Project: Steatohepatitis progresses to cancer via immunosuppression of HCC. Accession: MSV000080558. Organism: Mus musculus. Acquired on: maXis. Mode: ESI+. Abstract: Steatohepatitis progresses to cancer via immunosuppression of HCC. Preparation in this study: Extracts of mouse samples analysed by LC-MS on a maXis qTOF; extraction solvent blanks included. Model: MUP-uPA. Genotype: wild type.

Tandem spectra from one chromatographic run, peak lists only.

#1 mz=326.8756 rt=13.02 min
mass <- c(90.979, 158.965, 210.888, 222.863, 233.893, 243.882, 245.882, 261.893, 263.890, 279.904)
relInt <- c(71, 20, 35, 16, 35, 33, 25, 100, 24, 29)

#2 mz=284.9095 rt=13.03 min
mass <- c(115.967, 116.973, 134.024, 187.097, 228.904, 233.898, 256.890, 261.894, 263.890, 279.907)
relInt <- c(14, 20, 13, 13, 13, 26, 16, 100, 19, 60)

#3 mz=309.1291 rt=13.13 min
mass <- c(90.976, 120.984, 127.848, 137.055, 151.152, 156.172, 158.154, 190.016, 254.145, 309.131)
relInt <- c(11, 14, 12, 11, 12, 13, 10, 14, 11, 100)

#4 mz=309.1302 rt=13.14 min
mass <- c(80.951, 82.941, 135.009, 171.130, 217.015, 240.967, 241.019, 262.811, 307.189, 309.128)
relInt <- c(22, 12, 12, 11, 14, 13, 10, 12, 20, 100)

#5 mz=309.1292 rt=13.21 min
mass <- c(80.951, 82.944, 125.032, 138.906, 177.124, 214.086, 282.188, 307.149, 307.237, 309.134)
relInt <- c(16, 11, 9, 9, 9, 8, 8, 10, 8, 100)

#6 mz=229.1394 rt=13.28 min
mass <- c(80.948, 119.976, 145.954, 147.949, 168.967, 172.092, 181.957, 184.888, 211.128, 229.140)
relInt <- c(4, 5, 11, 7, 6, 6, 5, 21, 5, 100)

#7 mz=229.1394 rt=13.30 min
mass <- c(119.971, 130.082, 142.988, 145.954, 160.969, 163.962, 165.956, 188.089, 189.106, 229.139)
relInt <- c(5, 4, 5, 9, 11, 22, 5, 5, 5, 100)

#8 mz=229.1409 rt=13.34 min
mass <- c(90.977, 100.987, 108.046, 121.077, 145.953, 163.966, 165.960, 184.890, 186.974, 229.139)
relInt <- c(8, 12, 9, 9, 15, 10, 10, 11, 11, 100)

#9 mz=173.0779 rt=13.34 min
mass <- c(113.074, 130.061, 130.952, 133.927, 173.078)
relInt <- c(18, 13, 13, 12, 100)

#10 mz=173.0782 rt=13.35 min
mass <- c(87.044, 112.101, 126.123, 130.052, 137.920, 139.934, 149.985, 173.076)
relInt <- c(10, 8, 10, 11, 6, 5, 8, 100)

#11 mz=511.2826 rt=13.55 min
mass <- c(119.088, 142.938, 143.119, 144.937, 183.035, 216.916, 254.247, 441.117, 487.815, 511.284)
relInt <- c(7, 100, 8, 12, 8, 8, 9, 8, 8, 14)

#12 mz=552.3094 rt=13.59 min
mass <- c(122.060, 142.938, 144.933, 160.947, 218.985, 226.953, 511.282, 512.281, 529.288, 550.629)
relInt <- c(5, 100, 6, 9, 4, 4, 45, 12, 5, 5)

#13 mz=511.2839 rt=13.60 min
mass <- c(80.947, 83.011, 142.938, 216.923, 219.135, 254.247, 287.831, 303.812, 329.086, 511.285)
relInt <- c(2, 3, 100, 3, 3, 4, 3, 3, 2, 34)

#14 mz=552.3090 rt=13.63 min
mass <- c(142.939, 160.958, 221.915, 250.258, 511.286, 512.290, 529.305, 530.281, 532.504, 550.619)
relInt <- c(100, 6, 5, 5, 82, 17, 24, 5, 6, 13)

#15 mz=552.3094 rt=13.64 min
mass <- c(142.938, 144.935, 250.258, 510.507, 511.283, 512.288, 513.285, 529.299, 530.292, 550.634)
relInt <- c(100, 10, 3, 3, 78, 15, 8, 10, 5, 6)

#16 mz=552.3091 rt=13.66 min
mass <- c(142.938, 144.933, 207.178, 296.807, 311.092, 511.282, 512.284, 513.286, 529.296, 550.636)
relInt <- c(100, 5, 3, 3, 4, 53, 13, 5, 7, 8)

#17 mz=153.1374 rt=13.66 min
mass <- c(152.085, 152.115, 153.063, 153.101, 153.139)
relInt <- c(10, 9, 4, 5, 100)

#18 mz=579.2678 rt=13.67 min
mass <- c(142.936, 164.920, 210.902, 210.925, 510.881, 511.280, 531.501, 576.383, 577.355, 577.522)
relInt <- c(17, 100, 6, 17, 4, 5, 4, 7, 6, 4)

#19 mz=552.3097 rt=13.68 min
mass <- c(142.938, 144.935, 160.949, 216.923, 511.229, 511.282, 512.284, 529.288, 530.297, 550.629)
relInt <- c(100, 7, 5, 4, 6, 65, 13, 3, 3, 4)

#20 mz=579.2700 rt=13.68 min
mass <- c(142.937, 164.920, 166.918, 177.126, 210.924, 282.272, 369.354, 370.372, 577.520, 579.276)
relInt <- c(11, 100, 5, 4, 17, 6, 7, 5, 6, 12)

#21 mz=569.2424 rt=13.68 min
mass <- c(81.072, 142.944, 158.912, 164.919, 166.916, 200.896, 202.899, 300.318, 566.414, 567.467)
relInt <- c(4, 12, 5, 100, 5, 34, 7, 5, 6, 9)

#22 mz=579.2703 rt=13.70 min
mass <- c(142.939, 164.919, 166.916, 210.925, 333.182, 369.350, 576.357, 577.336, 577.512, 579.262)
relInt <- c(17, 100, 11, 10, 4, 4, 4, 5, 4, 15)

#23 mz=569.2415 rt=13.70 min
mass <- c(80.953, 164.919, 200.897, 202.892, 282.280, 299.311, 380.395, 566.434, 567.468, 569.249)
relInt <- c(5, 100, 10, 6, 6, 4, 4, 5, 14, 7)

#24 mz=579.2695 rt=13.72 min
mass <- c(142.941, 164.919, 166.920, 182.925, 210.926, 239.242, 344.867, 347.728, 370.348, 579.270)
relInt <- c(15, 100, 5, 4, 8, 4, 4, 4, 4, 7)

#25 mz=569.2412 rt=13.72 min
mass <- c(142.938, 164.921, 166.914, 182.930, 200.896, 202.890, 311.315, 326.272, 567.476, 567.585)
relInt <- c(5, 100, 6, 6, 12, 9, 6, 6, 12, 6)

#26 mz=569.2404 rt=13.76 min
mass <- c(142.939, 164.920, 166.915, 200.896, 226.956, 282.276, 284.816, 326.263, 327.271, 501.021)
relInt <- c(15, 100, 5, 27, 5, 5, 7, 10, 5, 5)

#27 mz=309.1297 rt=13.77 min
mass <- c(163.115, 228.866, 242.852, 253.143, 283.181, 306.320, 307.113, 307.180, 307.301, 309.131)
relInt <- c(11, 6, 8, 8, 16, 11, 9, 5, 13, 100)

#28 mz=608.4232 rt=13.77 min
mass <- c(164.922, 200.898, 230.147, 266.282, 283.283, 299.305, 569.238, 581.402, 605.409, 608.419)
relInt <- c(18, 4, 4, 4, 5, 4, 5, 4, 4, 100)

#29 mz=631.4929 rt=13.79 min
mass <- c(267.136, 306.127, 324.207, 362.187, 418.247, 474.307, 530.375, 586.437, 587.439, 628.408)
relInt <- c(14, 18, 14, 18, 38, 60, 58, 100, 43, 22)

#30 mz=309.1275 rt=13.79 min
mass <- c(80.946, 152.978, 162.998, 173.134, 183.948, 264.086, 307.082, 307.219, 309.128)
relInt <- c(15, 12, 6, 7, 8, 4, 6, 7, 100)

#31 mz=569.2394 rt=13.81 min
mass <- c(136.004, 142.940, 164.920, 200.894, 282.284, 311.314, 566.290, 567.367, 567.464, 569.240)
relInt <- c(6, 6, 100, 12, 11, 8, 6, 14, 19, 12)

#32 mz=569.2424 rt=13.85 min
mass <- c(162.962, 164.920, 166.915, 178.916, 200.895, 202.887, 298.961, 319.191, 511.296, 567.351)
relInt <- c(10, 100, 12, 7, 27, 11, 9, 8, 9, 9)

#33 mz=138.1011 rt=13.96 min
mass <- c(80.950, 99.054, 138.103)
relInt <- c(51, 22, 100)

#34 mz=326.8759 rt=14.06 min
mass <- c(90.977, 116.970, 135.004, 158.965, 165.083, 225.111, 233.899, 261.898, 263.896, 283.157)
relInt <- c(100, 9, 11, 50, 8, 8, 11, 12, 8, 10)

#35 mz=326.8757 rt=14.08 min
mass <- c(90.976, 131.004, 158.962, 190.905, 201.013, 245.872, 260.941, 261.893, 267.057, 280.902)
relInt <- c(87, 10, 100, 10, 11, 10, 10, 14, 11, 15)

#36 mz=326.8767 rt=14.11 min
mass <- c(90.947, 90.977, 108.966, 158.964, 190.896, 261.892, 262.906, 263.892, 289.152, 301.891)
relInt <- c(16, 100, 16, 91, 20, 30, 14, 25, 14, 19)

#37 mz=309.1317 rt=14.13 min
mass <- c(80.949, 90.977, 106.951, 160.995, 184.887, 190.048, 205.086, 243.940, 307.166, 309.129)
relInt <- c(25, 12, 10, 11, 10, 10, 10, 9, 21, 100)

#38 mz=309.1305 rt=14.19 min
mass <- c(80.948, 83.088, 222.975, 237.140, 238.898, 240.961, 253.117, 266.061, 307.262, 309.126)
relInt <- c(11, 18, 15, 14, 11, 11, 19, 11, 12, 100)

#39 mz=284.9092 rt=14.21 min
mass <- c(80.947, 90.977, 133.971, 168.041, 210.883, 216.924, 218.914, 226.126, 243.880, 283.275)
relInt <- c(34, 20, 20, 27, 20, 100, 23, 16, 18, 18)

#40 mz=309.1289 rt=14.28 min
mass <- c(75.102, 82.945, 124.010, 131.002, 156.098, 184.058, 233.078, 243.912, 307.204, 309.133)
relInt <- c(9, 9, 12, 10, 11, 9, 9, 8, 9, 100)

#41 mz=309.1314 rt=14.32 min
mass <- c(80.948, 82.946, 125.068, 140.902, 175.215, 251.935, 288.858, 307.146, 307.192, 309.133)
relInt <- c(11, 9, 9, 8, 15, 9, 8, 15, 13, 100)

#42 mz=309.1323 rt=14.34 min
mass <- c(80.950, 82.946, 90.979, 153.154, 175.036, 184.892, 193.079, 242.847, 249.933, 309.133)
relInt <- c(15, 11, 10, 16, 9, 12, 13, 10, 11, 100)

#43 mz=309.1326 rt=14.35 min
mass <- c(80.949, 82.947, 90.983, 98.985, 167.060, 250.178, 269.866, 307.195, 309.132)
relInt <- c(11, 11, 8, 7, 7, 8, 6, 7, 100)

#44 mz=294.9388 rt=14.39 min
mass <- c(90.978, 91.982, 96.915, 149.070, 158.965, 223.037, 226.954, 254.285, 273.040, 293.128)
relInt <- c(42, 14, 12, 18, 100, 12, 57, 20, 21, 17)

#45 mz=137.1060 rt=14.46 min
mass <- c(80.946, 137.108)
relInt <- c(12, 100)

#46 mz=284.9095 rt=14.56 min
mass <- c(80.948, 90.977, 113.124, 115.965, 211.022, 216.921, 218.916, 242.285, 283.186, 283.278)
relInt <- c(63, 52, 8, 8, 9, 100, 13, 9, 7, 17)

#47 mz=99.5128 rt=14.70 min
mass <- c(74.939, 79.001, 87.004, 88.005, 89.003, 92.949, 94.944, 96.010, 97.010, 98.008)
relInt <- c(5, 7, 8, 52, 6, 6, 5, 7, 100, 13)

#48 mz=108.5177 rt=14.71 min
mass <- c(86.009, 87.003, 89.010, 95.009, 96.010, 98.015, 99.016, 101.013, 105.005, 106.013)
relInt <- c(12, 100, 15, 27, 39, 73, 19, 11, 11, 26)

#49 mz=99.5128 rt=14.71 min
mass <- c(78.999, 83.997, 87.005, 88.005, 89.004, 96.009, 97.010, 98.007)
relInt <- c(7, 3, 23, 43, 15, 18, 100, 9)

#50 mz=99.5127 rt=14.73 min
mass <- c(78.000, 79.000, 87.005, 88.005, 88.959, 89.003, 90.946, 96.010, 97.010, 98.005)
relInt <- c(3, 5, 69, 51, 3, 6, 4, 28, 100, 8)

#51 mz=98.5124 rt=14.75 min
mass <- c(77.998, 79.001, 86.007, 87.005, 88.004, 95.012, 96.010, 97.010)
relInt <- c(6, 3, 8, 100, 8, 6, 53, 39)

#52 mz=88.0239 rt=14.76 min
mass <- c(77.001, 78.001, 85.058, 86.007)
relInt <- c(30, 19, 14, 100)

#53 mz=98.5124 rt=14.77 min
mass <- c(77.001, 77.999, 78.999, 86.008, 87.005, 88.005, 90.947, 95.011, 96.010, 97.009)
relInt <- c(4, 5, 3, 9, 100, 8, 6, 5, 96, 20)

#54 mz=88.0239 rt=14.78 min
mass <- c(77.005, 77.998, 86.006)
relInt <- c(12, 11, 100)

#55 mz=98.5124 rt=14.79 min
mass <- c(78.001, 86.008, 87.005, 88.005, 88.025, 90.947, 95.013, 96.010, 97.010)
relInt <- c(8, 6, 100, 5, 4, 5, 9, 71, 8)

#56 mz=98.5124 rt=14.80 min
mass <- c(78.000, 86.007, 87.005, 88.006, 88.958, 90.948, 95.010, 96.010, 97.011)
relInt <- c(13, 9, 100, 4, 2, 8, 6, 71, 8)

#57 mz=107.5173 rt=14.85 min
mass <- c(78.000, 86.008, 88.890, 93.020, 97.946, 98.950, 104.017)
relInt <- c(40, 93, 32, 100, 52, 55, 62)

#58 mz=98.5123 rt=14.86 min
mass <- c(78.000, 82.999, 86.007, 87.005, 88.007, 95.011, 96.009)
relInt <- c(9, 3, 7, 100, 3, 4, 82)

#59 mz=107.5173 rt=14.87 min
mass <- c(84.023, 86.006, 87.005, 88.954, 90.950, 93.021, 95.014, 96.012, 97.025, 97.952)
relInt <- c(44, 100, 26, 24, 16, 76, 55, 28, 26, 9)

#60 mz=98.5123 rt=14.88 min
mass <- c(78.000, 86.007, 87.005, 90.948, 95.012, 96.009, 97.008)
relInt <- c(11, 5, 100, 2, 4, 82, 3)
